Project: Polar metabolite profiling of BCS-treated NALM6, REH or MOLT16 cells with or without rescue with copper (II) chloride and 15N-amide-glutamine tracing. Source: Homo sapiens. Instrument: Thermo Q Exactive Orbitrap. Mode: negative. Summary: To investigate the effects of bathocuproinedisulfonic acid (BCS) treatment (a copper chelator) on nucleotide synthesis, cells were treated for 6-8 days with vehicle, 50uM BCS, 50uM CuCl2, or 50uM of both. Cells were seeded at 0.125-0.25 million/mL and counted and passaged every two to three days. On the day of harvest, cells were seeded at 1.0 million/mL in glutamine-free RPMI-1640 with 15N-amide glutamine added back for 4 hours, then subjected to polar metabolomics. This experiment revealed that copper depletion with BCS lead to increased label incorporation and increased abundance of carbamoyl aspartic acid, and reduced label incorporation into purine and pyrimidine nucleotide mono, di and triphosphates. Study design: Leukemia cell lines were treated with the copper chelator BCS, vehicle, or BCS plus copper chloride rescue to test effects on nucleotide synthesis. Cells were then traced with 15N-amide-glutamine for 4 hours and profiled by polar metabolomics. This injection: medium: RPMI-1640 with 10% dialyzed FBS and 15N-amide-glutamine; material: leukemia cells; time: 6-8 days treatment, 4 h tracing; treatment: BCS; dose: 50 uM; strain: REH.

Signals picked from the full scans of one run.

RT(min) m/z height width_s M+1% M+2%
12.75 124.996 8.0e5 17 - -
12.75 418.964 7.2e5 12 - -
12.75 168.985 7.0e5 18 - -
12.75 98.490 5.9e5 18 - -
12.75 107.993 5.8e5 17 - -
12.75 154.998 4.8e5 15 - -
12.75 154.986 3.7e5 12 - -
12.75 125.008 3.0e5 18 - -
12.75 259.046 1.9e5 20 - -
12.75 201.983 1.7e5 18 - -
12.75 131.000 1.6e5 57 - -
12.77 197.980 1.9e6 9 - -
12.77 319.031 7.5e5 17 - -
12.77 339.057 4.2e5 15 - -
12.77 267.073 2.2e5 9 - -
12.77 399.011 2.0e5 15 - -
12.77 156.014 1.7e5 463 - -
12.80 461.059 1.1e6 14 18 7
12.80 154.005 4.9e5 17 - -
12.80 153.948 2.6e5 8 - -
12.80 197.959 2.4e5 6 - -
12.80 422.088 2.1e5 12 - -
12.80 141.021 1.9e5 47 - -
12.80 116.001 1.8e5 41 - -
12.80 287.042 1.8e5 16 - -
12.80 309.965 1.7e5 15 - -
12.80 372.058 1.7e5 13 - -
12.80 124.988 1.5e5 6 - -
12.82 251.042 3.2e5 14 - -
12.82 236.998 2.8e5 21 - -
12.82 259.962 1.7e5 20 - -
12.82 177.042 1.6e5 12 - -
12.82 307.031 1.6e5 15 - -
12.85 172.027 7.6e5 44 - -
12.85 226.019 2.4e5 32 - -
12.85 233.031 1.7e5 12 - -
12.87 349.042 2.5e5 15 16 -
12.87 378.049 2.5e5 41 - -
12.87 217.019 1.8e5 32 - -
12.87 337.960 1.7e5 12 - -
12.89 331.032 1.5e5 18 - -
12.92 213.080 1.4e5 346 - -
12.92 375.069 1.4e5 18 19 -
12.95 134.995 2.7e5 24 - -
12.97 96.970 5.6e5 357 - -
13.00 117.988 7.8e5 11 - -
13.00 516.967 1.6e5 23 - -
13.02 138.967 4.9e5 24 - -
13.04 257.982 1.3e6 3 15 19
13.04 512.956 4.9e5 3 17 -
13.04 427.054 3.5e5 20 19 3
13.05 145.016 1.3e6 6 - -
13.05 256.956 1.0e6 20 8 -
13.05 238.968 1.5e5 20 - -
13.07 388.946 6.9e5 32 7 -
13.07 87.009 5.7e5 21 - -
13.12 337.042 9.8e5 15 - -
13.12 112.990 2.0e5 59 - -
13.12 116.981 1.6e5 9 - -
13.15 117.988 8.7e5 11 - -
13.15 118.989 3.1e5 24 - -
13.15 116.989 2.0e5 23 - -
13.18 521.985 8.3e5 17 - -
13.18 522.982 3.2e5 17 - -
13.18 178.959 1.4e5 30 - -
13.20 524.976 6.5e5 16 - -
13.20 543.953 4.9e5 17 51 33
13.20 546.944 4.0e5 16 29 17
13.20 580.026 1.6e5 14 21 -
13.23 141.021 6.3e5 21 - -
13.25 271.474 2.4e5 16 - -
13.27 312.037 4.0e5 18 18 -
13.28 117.021 4.0e5 11 - -
13.30 315.995 2.6e5 20 - -
13.30 345.058 6.4e5 14 11 -
13.30 219.016 6.3e5 17 11 -
13.40 145.016 1.2e6 23 - -
13.40 349.042 5.0e5 17 13 4
13.42 289.021 1.8e5 17 - -
13.43 129.021 1.3e6 24 - -
13.43 231.016 2.7e5 13 - -
13.43 159.031 2.4e5 15 - -
13.43 455.062 1.5e5 12 16 -
13.45 245.031 2.3e5 14 - -
13.51 348.030 6.0e5 17 21 4
13.53 205.000 1.8e5 20 - -
13.56 313.005 3.4e5 66 - -
13.58 259.010 2.4e5 15 10 -
13.61 129.021 1.3e6 37 - -
13.61 337.042 7.6e5 28 14 3
13.61 229.960 3.8e5 19 7 10
13.61 187.967 2.1e5 18 - -
13.66 215.998 1.5e5 17 - -
13.71 145.016 1.8e6 128 - -
13.71 143.000 1.7e5 43 - -
13.74 87.009 5.0e5 294 - -
13.74 72.993 1.5e5 23 - -
13.76 292.979 2.0e5 18 - -
13.81 370.956 1.5e5 18 - -
13.81 112.990 1.5e5 12 - -
